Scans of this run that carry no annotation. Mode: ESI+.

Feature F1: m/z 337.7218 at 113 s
129.1000(100%), 121.0409(77%), 336.1736(72%), 335.1805(60%), 335.9308(55%), 271.1734(50%), 322.1622(50%), 251.1553(48%), 212.1425(47%), 307.1407(47%), 313.1459(47%), 81.9762(45%), 208.1017(45%), 297.7288(45%), 323.8405(45%), 194.0377(43%), 240.1398(43%), 243.1376(43%), 265.1531(43%), 318.2402(43%), 326.1813(43%), 143.1042(42%)

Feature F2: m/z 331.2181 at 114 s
149.0606(100%), 105.0344(24%), 150.0632(20%), 179.1071(15%), 199.1812(11%), 277.1487(10%), 117.0651(10%), 159.0805(10%), 129.1045(8%), 227.1712(8%), 204.1338(7%), 223.9620(7%), 233.0931(7%), 327.6732(7%), 174.0797(7%), 225.1489(7%), 253.1433(6%), 313.7091(6%), 94.9789(6%), 215.1397(6%), 301.0177(6%), 153.0636(6%)

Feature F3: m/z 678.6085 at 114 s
365.1335(100%), 337.1060(82%), 366.1391(44%), 338.1092(21%), 110.0731(14%), 638.5008(13%), 551.6173(12%), 544.9688(11%), 676.6091(11%), 526.9117(11%), 677.0850(11%), 437.0809(10%), 560.2057(10%), 671.9932(10%), 631.0217(10%), 674.2703(10%), 207.0904(10%), 268.1694(10%), 543.1555(10%), 592.5723(10%), 664.6069(10%), 675.7198(10%)

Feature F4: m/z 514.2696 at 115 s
235.0910(100%), 505.2127(61%), 148.0592(52%), 183.1117(42%), 110.0699(33%), 217.0790(27%), 505.7092(27%), 308.1353(26%), 440.6892(22%), 496.2141(18%), 506.2073(18%), 267.1056(16%), 455.1930(15%), 149.0649(14%), 199.0710(14%), 409.1682(14%), 456.1917(13%), 511.9757(13%), 130.0472(13%), 381.1723(12%), 326.1417(12%), 483.9414(12%)

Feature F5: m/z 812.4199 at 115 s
110.0705(100%), 183.1097(25%), 267.1068(22%), 153.0661(19%), 366.1360(17%), 195.0905(16%), 695.0071(14%), 508.2484(13%), 760.6786(13%), 161.1199(12%), 506.1974(12%), 397.6573(12%), 411.0791(12%), 93.0433(11%), 643.1919(11%), 182.0934(11%), 209.1039(11%), 262.1377(11%), 510.2451(11%), 581.1039(11%), 677.4938(11%), 703.3065(11%)

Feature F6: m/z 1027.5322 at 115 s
508.2481(100%), 110.0711(88%), 211.1169(46%), 239.1127(46%), 298.1368(46%), 249.0950(44%), 267.1055(44%), 518.2354(41%), 254.1319(37%), 363.1843(35%), 367.1741(35%), 284.1335(33%), 473.2297(32%), 490.2315(32%), 665.2769(30%), 381.1710(25%), 295.0963(24%), 552.7853(24%), 858.2516(24%), 153.0701(23%), 258.1204(23%), 637.2152(23%)

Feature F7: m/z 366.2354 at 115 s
329.2119(100%), 364.2021(97%), 359.6968(87%), 129.1042(82%), 333.9040(82%), 277.1187(77%), 354.6652(74%), 143.1178(69%), 156.0795(69%), 236.1325(69%), 237.1051(69%), 285.2070(69%), 357.1935(69%), 240.1381(67%), 266.1220(67%), 332.1043(67%), 139.0459(64%), 179.0821(64%), 231.1024(64%), 295.1134(64%), 348.6732(64%), 358.9467(64%)

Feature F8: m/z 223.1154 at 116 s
105.0696(100%), 209.0873(78%), 161.1038(76%), 214.0901(67%), 116.0592(63%), 137.0653(57%), 149.0997(57%), 163.0844(57%), 111.0821(52%), 128.0629(52%), 159.9646(52%), 205.0809(52%), 119.0883(50%), 143.0870(50%), 182.0806(50%), 201.0434(50%), 105.0350(48%), 119.0514(48%), 193.0999(48%), 196.0983(48%), 204.0145(48%), 207.0429(48%)

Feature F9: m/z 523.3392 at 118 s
129.1015(100%), 226.1517(85%), 110.0675(60%), 155.0814(45%), 409.2272(40%), 157.0946(33%), 505.3836(32%), 419.1244(30%), 472.2597(29%), 310.3094(28%), 481.2071(28%), 254.1529(27%), 487.2012(27%), 494.7437(27%), 498.4959(27%), 108.0890(26%), 419.2099(26%), 476.8250(26%), 102.0568(25%), 116.0688(25%), 251.1003(25%), 252.0415(25%)

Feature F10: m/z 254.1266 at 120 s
208.0960(100%), 136.0748(59%), 137.0774(20%), 119.0488(18%), 165.0560(16%), 91.0526(15%), 219.2058(10%), 209.0973(9%), 163.0744(9%), 174.1015(9%), 178.0804(8%), 203.1465(8%), 195.1111(8%), 182.0808(8%), 207.8322(8%), 105.0696(7%), 120.0563(7%), 113.0269(7%), 123.0432(7%), 140.9922(7%), 147.0407(7%), 209.0652(7%)

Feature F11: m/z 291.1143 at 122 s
289.1180(100%), 139.0380(93%), 123.0435(49%), 147.0418(22%), 115.0551(17%), 183.0931(15%), 119.0481(14%), 207.0660(14%), 163.0411(13%), 262.0345(13%), 283.1134(11%), 216.0363(10%), 265.1012(10%), 289.0511(10%), 140.0407(9%), 151.0590(9%), 208.0643(9%), 246.1120(9%), 95.0680(8%), 264.0713(8%), 271.0161(8%), 155.0638(8%)

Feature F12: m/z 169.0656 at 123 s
141.0546(100%), 109.0280(31%), 125.0584(30%), 126.0319(29%), 142.0567(20%), 111.0063(16%), 151.0353(13%), 143.0632(12%), 123.0465(10%), 93.0304(10%), 154.0308(7%), 151.0407(6%), 166.0534(6%), 94.0375(6%), 135.0779(6%), 149.9685(6%), 155.0255(6%), 109.0690(6%), 124.0128(6%), 126.0079(6%), 151.9636(6%), 107.0435(5%)

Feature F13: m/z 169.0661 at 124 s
141.0546(100%), 109.0286(23%), 126.0307(14%), 151.0390(13%), 111.0074(12%), 125.0597(11%), 142.0574(7%), 154.0249(6%), 109.0622(5%), 93.0325(5%), 146.0394(4%), 127.0748(4%), 110.0368(3%), 167.0669(3%), 129.0368(2%), 148.0696(2%), 107.0878(2%), 123.0414(2%)

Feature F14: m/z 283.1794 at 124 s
265.1386(100%), 159.0921(53%), 281.1400(50%), 121.0447(42%), 242.0798(38%), 132.1085(36%), 166.1021(36%), 175.1184(36%), 178.0937(36%), 220.0987(36%), 124.0602(35%), 115.0525(33%), 151.0752(33%), 229.1124(33%), 123.0500(32%), 125.0544(32%), 191.0690(32%), 225.1479(32%), 162.0956(31%), 255.1604(31%), 276.1797(31%), 95.0486(29%)

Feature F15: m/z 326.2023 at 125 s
280.1651(100%), 281.1662(18%), 308.1640(16%), 253.1555(16%), 110.0687(15%), 285.2787(12%), 316.1614(11%), 302.1260(10%), 297.1183(10%), 309.2000(10%), 221.1116(10%), 234.1081(9%), 172.0012(9%), 173.8708(9%), 199.0242(9%), 265.2502(9%), 99.0759(9%), 301.1797(9%), 108.0709(8%), 120.0884(8%), 187.0637(8%), 207.1390(8%)

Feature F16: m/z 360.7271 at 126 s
163.0752(100%), 356.1899(89%), 105.0350(78%), 356.4398(75%), 110.0709(61%), 359.1581(37%), 253.0923(34%), 356.6902(34%), 102.0547(24%), 221.0464(23%), 139.0886(22%), 298.1413(22%), 129.1014(21%), 280.1208(21%), 358.2131(21%), 153.0021(21%), 211.0780(20%), 356.9379(18%), 358.8224(18%), 199.0063(17%), 151.1118(16%), 331.1447(16%)

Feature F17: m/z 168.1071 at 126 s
149.1167(100%), 131.1078(21%), 117.0927(18%), 112.0461(13%), 141.0640(12%), 123.0545(8%), 129.0229(7%), 150.1184(6%), 132.0605(6%), 149.9627(6%), 105.0349(5%), 159.0469(5%), 109.0275(5%), 166.0732(5%), 126.1351(4%), 142.0874(4%), 107.0476(4%), 149.0583(4%), 151.0711(4%), 113.0564(4%), 123.0744(4%), 106.0388(4%)

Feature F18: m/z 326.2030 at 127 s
280.1635(100%), 168.0904(74%), 285.2820(26%), 173.1258(17%), 156.0720(14%), 170.0511(14%), 136.0754(13%), 281.1724(13%), 137.0606(12%), 182.0868(12%), 266.1804(12%), 282.1742(12%), 234.1514(12%), 256.0822(12%), 267.0505(12%), 131.9622(11%), 208.0787(11%), 260.0621(11%), 318.1798(11%), 324.1368(11%), 110.0722(11%), 189.0596(11%)

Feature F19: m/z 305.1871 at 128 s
137.0592(100%), 138.0625(25%), 122.0350(20%), 241.0889(13%), 129.1028(13%), 139.0632(8%), 119.0456(7%), 152.0620(7%), 274.1081(7%), 94.0409(6%), 95.0460(6%), 299.2047(5%), 200.0777(5%), 285.1165(5%), 186.1212(5%), 288.1099(5%), 182.0667(5%), 136.1069(5%), 289.1110(5%), 123.0427(4%), 153.0715(4%), 195.1000(4%)

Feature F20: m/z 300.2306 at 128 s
137.0594(100%), 283.1753(45%), 177.1126(18%), 133.0855(16%), 157.1322(15%), 122.0354(12%), 257.2462(12%), 273.1123(10%), 279.1532(8%), 270.1398(8%), 178.1176(8%), 196.0872(8%), 200.8434(8%), 197.1292(7%), 281.1452(7%), 234.0748(7%), 237.1451(7%), 207.1592(7%), 221.0467(7%), 254.1357(7%), 254.1785(7%), 265.1791(7%)

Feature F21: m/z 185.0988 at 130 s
153.0543(100%), 125.0604(42%), 154.0629(42%), 111.0441(26%), 155.0731(17%), 97.0656(16%), 170.0599(14%), 110.0371(12%), 139.0418(11%), 95.0133(10%), 145.9325(9%), 152.9383(8%), 165.0915(8%), 109.0276(8%), 112.0482(8%), 140.9828(7%), 183.1038(7%), 97.0245(7%), 99.0447(7%), 123.0834(7%), 125.0959(7%), 137.0951(7%)

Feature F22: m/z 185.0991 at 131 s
153.0549(100%), 154.0610(42%), 125.0593(32%), 170.0586(12%), 155.0683(7%), 123.0426(5%), 139.0379(5%), 183.0992(5%), 165.0861(4%), 141.9588(4%), 95.0122(4%), 141.0916(4%), 159.9678(4%), 109.0254(4%), 155.1041(3%), 140.0423(3%), 110.0366(3%), 126.0611(3%), 169.0529(3%), 97.9676(3%), 107.0888(2%), 118.9690(2%)

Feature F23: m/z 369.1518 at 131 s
367.1830(100%), 360.0929(90%), 341.1661(87%), 297.1664(74%), 156.0802(69%), 192.1010(67%), 122.0729(64%), 154.0492(64%), 261.1344(64%), 299.8356(64%), 313.1812(64%), 325.1838(64%), 367.1470(64%), 171.1210(62%), 224.1168(62%), 235.0766(62%), 136.0778(59%), 150.1065(59%), 159.0771(59%), 183.1440(59%), 195.0877(59%), 115.9821(56%)

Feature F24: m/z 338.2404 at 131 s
292.1996(100%), 171.1006(69%), 120.0784(65%), 185.0783(62%), 133.0448(55%), 298.1819(55%), 92.8938(53%), 129.0503(51%), 178.0884(49%), 201.0886(49%), 293.2057(49%), 106.0707(47%), 121.1016(47%), 172.8080(47%), 111.0721(45%), 115.0397(45%), 185.1812(45%), 277.1918(45%), 313.8325(45%), 324.1627(45%), 216.1344(44%), 265.9826(44%)

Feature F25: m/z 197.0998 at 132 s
151.0397(100%), 179.0704(44%), 125.0590(29%), 108.0204(13%), 151.0755(12%), 119.0513(9%), 163.0767(8%), 152.0426(7%), 109.1001(7%), 126.0630(6%), 151.1142(6%), 178.0883(5%), 127.0231(5%), 161.0037(5%), 164.0353(5%), 174.9830(5%), 175.0394(5%), 178.1281(5%), 110.0340(4%), 151.0042(4%), 95.0447(4%), 108.0518(4%)

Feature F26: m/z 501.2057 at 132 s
110.0701(100%), 311.1469(97%), 153.0611(94%), 324.1625(90%), 498.5098(90%), 488.2328(87%), 499.2312(87%), 167.0759(84%), 350.1321(84%), 392.1924(84%), 474.7299(84%), 205.0438(81%), 233.1689(81%), 319.0315(81%), 383.2076(81%), 483.2678(81%), 139.0464(77%), 169.0970(77%), 190.0944(77%), 259.1170(77%), 266.0975(77%), 269.0165(77%)

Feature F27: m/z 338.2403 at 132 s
110.0704(100%), 129.1038(82%), 111.0765(80%), 93.0457(76%), 294.2231(65%), 292.1996(60%), 121.0993(55%), 293.1844(53%), 333.2030(53%), 336.1710(51%), 292.1694(49%), 134.9528(47%), 158.1025(47%), 214.0638(47%), 262.0893(47%), 317.3539(47%), 146.0850(45%), 209.0003(45%), 152.0763(44%), 173.1374(44%), 187.1561(44%), 217.0356(44%)

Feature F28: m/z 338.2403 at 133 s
110.0714(100%), 323.1608(37%), 321.1334(33%), 156.0732(31%), 120.0797(27%), 292.2032(27%), 121.0381(24%), 294.2258(23%), 156.0967(22%), 176.0826(22%), 186.0696(22%), 280.1489(22%), 306.8270(22%), 336.1456(22%), 303.1269(21%), 119.0600(20%), 139.0745(20%), 239.9701(20%), 320.1501(20%), 322.1667(20%), 139.0487(19%), 143.0250(19%)

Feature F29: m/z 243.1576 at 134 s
197.1282(100%), 132.1032(29%), 129.0668(28%), 198.1298(20%), 123.0786(8%), 207.1046(7%), 225.1215(6%), 153.0907(6%), 180.0946(6%), 149.1030(5%), 241.1064(5%), 116.0709(5%), 169.1318(5%), 134.1065(5%), 137.0350(4%), 161.0215(4%), 207.0331(4%), 163.1148(4%), 179.0768(4%), 179.0981(4%), 231.0394(4%), 95.0583(4%)

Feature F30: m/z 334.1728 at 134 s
188.0711(100%), 167.0682(61%), 149.0584(55%), 137.0596(40%), 205.0977(32%), 105.0322(31%), 118.0652(18%), 165.0709(17%), 122.0350(15%), 146.0609(15%), 150.0641(15%), 159.0862(12%), 123.0446(11%), 115.0558(11%), 144.0802(11%), 168.0793(11%), 271.1130(11%), 301.1061(11%), 303.1094(10%), 170.0605(9%), 189.0732(9%), 225.0965(9%)

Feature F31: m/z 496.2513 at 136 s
185.0806(100%), 153.0544(44%), 227.0908(39%), 209.0785(32%), 317.1254(31%), 281.1018(29%), 133.0488(21%), 186.0819(21%), 178.0659(15%), 125.0591(15%), 182.0552(13%), 299.1176(13%), 347.1336(13%), 453.1278(13%), 311.1130(11%), 139.0400(10%), 154.0624(10%), 251.0936(10%), 115.0398(9%), 194.0583(9%), 318.1253(8%), 110.0671(8%)

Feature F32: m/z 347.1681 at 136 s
185.0805(100%), 187.1066(49%), 215.1028(30%), 153.0532(24%), 125.0597(21%), 154.0622(13%), 211.0763(10%), 186.0840(10%), 170.0543(10%), 139.0365(9%), 311.1129(9%), 253.0858(8%), 251.1067(8%), 127.0392(7%), 132.0984(7%), 188.1082(7%), 216.1059(7%), 225.0908(6%), 142.0839(5%), 110.0379(5%), 214.1197(5%), 237.0892(5%)

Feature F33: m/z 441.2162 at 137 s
438.2547(100%), 116.0699(89%), 129.1045(82%), 387.1178(73%), 229.0732(69%), 112.0923(60%), 194.0654(60%), 408.4228(60%), 117.0660(58%), 235.1498(58%), 426.2176(58%), 245.0834(56%), 358.1072(56%), 422.1805(56%), 382.0915(53%), 109.0296(51%), 144.0781(51%), 175.1184(51%), 339.6510(51%), 342.1326(51%), 424.1626(51%), 123.0414(49%)

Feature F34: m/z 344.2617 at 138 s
327.2004(100%), 133.0858(60%), 163.0762(39%), 105.0338(24%), 328.2032(22%), 177.1120(19%), 215.1033(10%), 283.1745(9%), 221.1368(8%), 134.0887(8%), 229.1166(6%), 112.0903(6%), 110.0733(5%), 329.2078(5%), 325.1587(5%), 106.0350(5%), 240.1491(5%), 342.2111(5%), 164.0787(5%), 247.1274(4%), 187.1085(4%), 248.1300(4%)

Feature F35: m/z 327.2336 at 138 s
133.0858(100%), 177.1112(37%), 325.1398(16%), 221.1428(16%), 239.1450(16%), 309.1372(15%), 134.0914(15%), 285.2754(15%), 307.1213(15%), 197.1288(13%), 136.0778(12%), 276.1335(12%), 96.9970(11%), 170.1471(11%), 171.0794(11%), 187.1127(11%), 169.1345(10%), 276.1962(10%), 325.1992(10%), 229.0793(10%), 166.0611(9%), 178.1127(9%)

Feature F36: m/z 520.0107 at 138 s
251.1282(100%), 102.0548(97%), 129.1019(97%), 171.1158(95%), 186.1246(90%), 416.1988(87%), 301.1212(85%), 337.1116(85%), 228.1323(82%), 285.1648(82%), 248.0830(80%), 472.3592(80%), 371.1678(77%), 518.0539(77%), 457.5042(72%), 502.8524(72%), 510.4962(72%), 254.0975(69%), 343.1573(69%), 363.8949(69%), 385.2228(69%), 518.1896(69%)

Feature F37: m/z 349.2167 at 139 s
174.0534(100%), 282.1862(100%), 137.1003(93%), 185.0406(93%), 347.2639(93%), 116.9972(89%), 143.0680(89%), 275.1168(89%), 156.0795(86%), 212.0875(86%), 257.0856(86%), 258.0205(86%), 296.1562(86%), 315.1512(86%), 94.0472(82%), 138.9902(82%), 194.0322(82%), 219.1381(82%), 229.1033(82%), 318.1493(82%), 321.6581(82%), 120.0798(79%)

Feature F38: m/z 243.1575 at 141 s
132.1017(100%), 197.1277(77%), 198.1322(29%), 241.1407(26%), 129.0661(14%), 144.1021(13%), 169.1204(10%), 141.0679(9%), 165.0902(9%), 211.1324(8%), 225.1271(8%), 162.0072(7%), 168.0580(7%), 127.0726(7%), 184.0305(7%), 229.1396(7%), 193.0780(7%), 169.0871(7%), 201.0803(7%), 99.0416(6%), 129.1024(6%), 199.1399(6%)

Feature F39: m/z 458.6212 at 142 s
120.0791(100%), 149.0567(70%), 456.2439(67%), 442.2151(59%), 261.1068(58%), 267.1188(55%), 439.0119(55%), 129.1027(52%), 333.0689(52%), 413.1499(47%), 110.0722(44%), 219.0998(44%), 206.1501(42%), 260.1637(42%), 228.1443(41%), 243.0975(41%), 248.0799(41%), 327.1085(41%), 356.6714(41%), 451.2695(41%), 456.2014(41%), 124.0757(39%)

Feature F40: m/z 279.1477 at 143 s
120.0804(100%), 132.1026(21%), 97.0621(17%), 125.0588(15%), 103.0537(14%), 233.1691(14%), 116.0741(10%), 219.9629(10%), 136.0801(10%), 137.0955(10%), 163.0869(10%), 184.1577(10%), 216.0788(10%), 146.1042(9%), 214.0784(9%), 118.8562(9%), 125.0956(9%), 161.9892(9%), 180.1346(9%), 210.9971(9%), 225.1120(9%), 257.0472(9%)

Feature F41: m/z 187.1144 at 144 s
123.0801(100%), 151.0755(33%), 105.0711(18%), 149.0959(18%), 153.0874(18%), 169.0854(18%), 166.0610(18%), 185.1541(18%), 95.0855(16%), 141.0904(14%), 109.0639(10%), 137.9723(10%), 139.0816(10%), 157.0519(10%), 112.0439(9%), 144.0446(9%), 163.9335(9%), 167.1067(9%), 115.0524(9%), 125.0944(9%), 104.0712(9%), 125.0610(9%)

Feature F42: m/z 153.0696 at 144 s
125.0598(100%), 93.0329(41%), 91.0528(17%), 126.0632(17%), 122.0302(16%), 151.0731(12%), 137.0635(12%), 137.0956(10%), 110.0361(8%), 125.0940(8%), 126.0435(8%), 104.0205(7%), 124.9654(7%), 131.0343(7%), 132.0193(7%), 132.0399(7%), 135.0799(7%), 151.0366(7%), 97.0694(7%), 97.0910(7%), 118.0468(7%), 146.0417(7%)

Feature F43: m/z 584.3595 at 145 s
325.1609(100%), 582.2635(93%), 283.1198(79%), 337.1066(74%), 475.7270(74%), 339.1124(72%), 363.8606(72%), 314.6712(67%), 254.1577(65%), 528.7571(65%), 582.2128(65%), 199.0832(63%), 268.1628(63%), 365.1854(63%), 378.6556(63%), 501.1460(63%), 580.6102(63%), 217.0766(60%), 223.1414(60%), 397.1538(60%), 495.1657(60%), 513.6100(60%)

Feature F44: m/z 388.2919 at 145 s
371.2278(100%), 133.0858(33%), 177.1113(28%), 372.2310(21%), 207.1373(18%), 221.1401(14%), 327.1979(7%), 265.1618(6%), 373.2340(5%), 283.1750(5%), 239.1463(5%), 189.1237(5%), 328.2061(4%), 134.0888(3%), 120.0819(3%), 201.1234(3%), 247.1304(3%), 131.0719(3%), 161.1311(3%), 386.2040(3%), 284.1804(3%), 105.0708(2%)

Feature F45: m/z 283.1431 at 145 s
281.1335(100%), 179.0681(26%), 265.1394(25%), 233.1569(21%), 137.0583(20%), 173.8289(19%), 266.1466(19%), 221.1086(18%), 234.0442(18%), 250.7962(17%), 187.1453(17%), 207.1419(17%), 218.1179(17%), 113.1072(16%), 141.0630(16%), 173.1375(16%), 176.1540(16%), 117.0767(15%), 185.0649(15%), 265.2534(15%), 130.0483(15%), 150.0699(15%)

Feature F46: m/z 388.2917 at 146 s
371.2277(100%), 133.0859(48%), 177.1102(35%), 372.2308(20%), 221.1368(10%), 260.1068(9%), 327.2033(7%), 239.1523(5%), 283.1736(4%), 265.1616(4%), 215.1447(4%), 346.1752(3%), 370.7197(3%), 373.2289(3%), 134.0421(3%), 386.2248(3%), 110.0772(3%), 210.1605(3%), 213.1573(3%), 215.1155(3%), 244.0595(3%), 326.1719(3%)

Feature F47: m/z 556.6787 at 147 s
347.1490(100%), 476.9183(55%), 217.0808(45%), 283.1536(45%), 120.0798(40%), 281.1284(39%), 215.1444(38%), 348.1518(37%), 189.0825(35%), 352.1590(35%), 395.1515(34%), 554.2665(34%), 169.0957(33%), 186.1213(33%), 338.1158(33%), 523.7549(33%), 181.0860(30%), 366.1385(29%), 539.8613(28%), 273.1120(27%), 301.1025(27%), 365.1366(27%)

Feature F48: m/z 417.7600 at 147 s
413.2166(100%), 412.8754(54%), 221.0775(53%), 413.4645(37%), 413.7137(33%), 352.1553(24%), 416.2027(23%), 413.8777(22%), 416.2198(22%), 106.0500(21%), 110.0764(21%), 225.1390(20%), 253.0920(18%), 257.1627(18%), 398.2480(18%), 129.0996(17%), 120.0798(16%), 383.9088(15%), 401.1582(15%), 399.2516(14%), 413.9535(14%), 388.1748(14%)

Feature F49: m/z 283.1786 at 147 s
281.1353(100%), 265.1409(58%), 243.2328(45%), 130.0688(40%), 110.0710(27%), 186.1105(27%), 223.0970(27%), 276.1764(27%), 254.0627(26%), 91.0556(25%), 120.0297(25%), 207.1019(25%), 141.0970(24%), 169.0931(24%), 107.0106(23%), 123.0105(23%), 171.1315(23%), 247.2486(23%), 279.2181(23%), 134.0605(22%), 139.0736(22%), 182.1310(22%)

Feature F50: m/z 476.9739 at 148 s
143.1170(100%), 171.1124(36%), 129.1012(32%), 470.9158(25%), 419.2161(24%), 134.0442(23%), 233.0730(22%), 186.1247(21%), 245.0769(21%), 308.1591(21%), 244.1340(18%), 418.8849(18%), 183.1107(17%), 346.1938(16%), 470.8219(16%), 96.0788(16%), 405.7270(16%), 470.5027(16%), 475.4583(15%), 107.0476(15%), 267.1217(15%), 470.9643(15%)

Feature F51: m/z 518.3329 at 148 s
337.1047(100%), 110.0709(75%), 283.1479(63%), 181.0477(57%), 227.0959(51%), 456.0168(42%), 445.7113(40%), 516.2571(40%), 453.2569(38%), 187.1127(37%), 512.2817(37%), 253.0983(35%), 426.0525(35%), 141.1052(34%), 152.0793(34%), 236.0684(33%), 400.2373(33%), 438.2790(33%), 450.1382(33%), 102.0559(32%), 209.1470(32%), 211.1070(32%)

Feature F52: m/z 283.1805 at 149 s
281.1359(100%), 265.1409(45%), 251.0877(39%), 247.1281(32%), 197.0680(30%), 125.0588(21%), 172.0598(20%), 217.1195(20%), 143.0845(18%), 131.0820(17%), 212.0787(16%), 129.0887(15%), 162.0955(15%), 205.1378(15%), 103.0696(15%), 268.0728(15%), 199.1238(14%), 230.1125(14%), 251.1250(14%), 255.0809(14%), 213.1601(13%), 264.1279(13%)

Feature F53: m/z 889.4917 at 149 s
265.1415(100%), 445.2044(33%), 266.1446(23%), 283.1503(13%), 193.0857(12%), 248.1398(12%), 247.1324(11%), 111.0427(9%), 235.1295(8%), 446.2008(8%), 247.1662(7%), 131.0850(7%), 199.1094(7%), 370.1685(7%), 666.2686(7%), 125.0588(7%), 150.0601(7%), 445.0523(7%), 467.1872(7%), 210.0826(6%), 105.0696(6%), 156.0802(6%)

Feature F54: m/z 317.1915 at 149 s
149.0588(100%), 174.1012(77%), 220.1097(58%), 116.0704(57%), 105.0326(50%), 271.1571(38%), 175.1068(35%), 150.0641(33%), 203.1010(32%), 132.0696(30%), 176.1139(29%), 202.0922(26%), 299.1524(23%), 123.0435(22%), 282.1461(20%), 133.0758(20%), 159.0782(19%), 117.0745(18%), 221.1096(17%), 227.0583(16%), 147.0915(15%), 296.1868(15%)

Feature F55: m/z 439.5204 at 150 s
435.2230(100%), 434.9705(85%), 430.7231(56%), 253.0918(54%), 430.4738(49%), 435.4736(46%), 221.0766(38%), 106.0503(31%), 129.1026(30%), 408.7122(29%), 430.9725(25%), 126.0579(23%), 159.1117(23%), 186.1243(21%), 334.1588(21%), 353.1664(21%), 203.0642(20%), 435.9799(20%), 187.1084(19%), 139.0511(19%), 226.1194(19%), 408.9675(18%)

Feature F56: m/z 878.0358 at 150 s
825.4167(100%), 868.9431(89%), 767.9125(75%), 662.3425(73%), 490.7317(69%), 610.8422(62%), 187.1072(59%), 604.3384(56%), 652.8289(53%), 736.0286(53%), 676.3387(52%), 711.3721(48%), 768.4070(48%), 869.9236(48%), 361.1010(47%), 609.3295(47%), 661.8271(45%), 550.1705(44%), 674.3611(44%), 802.9158(44%), 875.7567(44%), 502.3887(42%)

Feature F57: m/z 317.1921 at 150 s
149.0595(100%), 105.0332(43%), 174.1020(37%), 150.0628(27%), 220.1075(16%), 265.1077(15%), 157.1319(13%), 271.1524(12%), 202.1000(11%), 299.1336(11%), 176.1118(10%), 135.1007(9%), 300.2053(9%), 190.0013(9%), 116.0703(9%), 193.0667(9%), 104.0485(8%), 130.0619(8%), 139.0816(8%), 281.1917(8%), 106.0638(8%), 137.0583(8%)

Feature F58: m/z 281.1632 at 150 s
279.0837(100%), 279.1147(89%), 121.0381(86%), 223.1315(84%), 265.1439(84%), 166.0841(80%), 135.0822(61%), 131.0160(59%), 115.0567(57%), 193.0778(57%), 227.1482(57%), 119.0579(55%), 143.0822(55%), 169.0957(55%), 178.0300(55%), 129.0503(52%), 253.0938(52%), 266.0247(52%), 135.1030(50%), 185.1325(50%), 236.1387(50%), 107.0558(48%)

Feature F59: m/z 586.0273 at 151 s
199.0694(100%), 540.2747(98%), 129.1027(95%), 583.2922(87%), 221.0753(85%), 424.2323(85%), 130.1046(76%), 124.0713(74%), 252.1317(74%), 110.0718(71%), 200.0748(68%), 580.3102(66%), 583.2022(66%), 337.1038(65%), 173.1267(63%), 283.1505(63%), 481.7396(63%), 579.6349(63%), 186.1205(61%), 203.0670(61%), 480.2242(61%), 550.2872(61%)

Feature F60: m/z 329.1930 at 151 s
107.0491(100%), 149.0597(51%), 250.0763(25%), 173.0578(22%), 131.0507(19%), 233.1149(18%), 149.0944(17%), 233.0827(17%), 145.0535(16%), 193.0613(14%), 215.0719(14%), 239.1077(14%), 185.1125(13%), 215.1072(13%), 144.0569(12%), 137.0630(12%), 105.0336(12%), 211.1100(12%), 150.1004(11%), 201.1224(11%), 203.0736(11%), 292.1968(11%)

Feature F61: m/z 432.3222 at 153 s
415.2533(100%), 133.0862(24%), 416.2576(21%), 177.1104(15%), 221.1376(12%), 417.2557(8%), 327.2033(6%), 265.1624(6%), 371.2269(6%), 283.1745(5%), 372.2232(4%), 309.1906(3%), 397.2421(3%), 223.1416(3%), 134.0925(3%), 401.1320(3%), 430.2060(3%), 239.1423(3%), 178.1172(3%), 131.0703(2%), 415.2048(2%), 362.2052(2%)

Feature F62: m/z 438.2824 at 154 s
237.1126(100%), 241.1390(100%), 233.0783(87%), 107.0496(85%), 267.0796(82%), 161.0138(72%), 292.9891(72%), 112.9887(69%), 131.0706(67%), 132.1175(67%), 157.0995(67%), 297.1662(67%), 341.1401(67%), 343.0893(67%), 356.2281(67%), 214.0784(64%), 219.0644(64%), 274.1906(64%), 320.8311(64%), 436.7108(64%), 120.0819(62%), 270.1559(62%)

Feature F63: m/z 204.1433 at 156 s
158.1172(100%), 132.1009(18%), 159.1236(15%), 143.1061(11%), 186.1083(8%), 102.0562(5%), 92.0582(5%), 107.0599(5%), 107.0867(5%), 105.0304(5%), 141.0904(4%), 175.0842(4%), 177.1079(4%), 173.0590(4%), 160.1235(4%), 160.9861(4%), 79.8852(4%), 121.0797(4%), 184.0168(4%), 123.0817(4%), 133.0995(4%), 164.1117(4%)

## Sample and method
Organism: Homo sapiens
MS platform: maXis
Material: skin swab
Project: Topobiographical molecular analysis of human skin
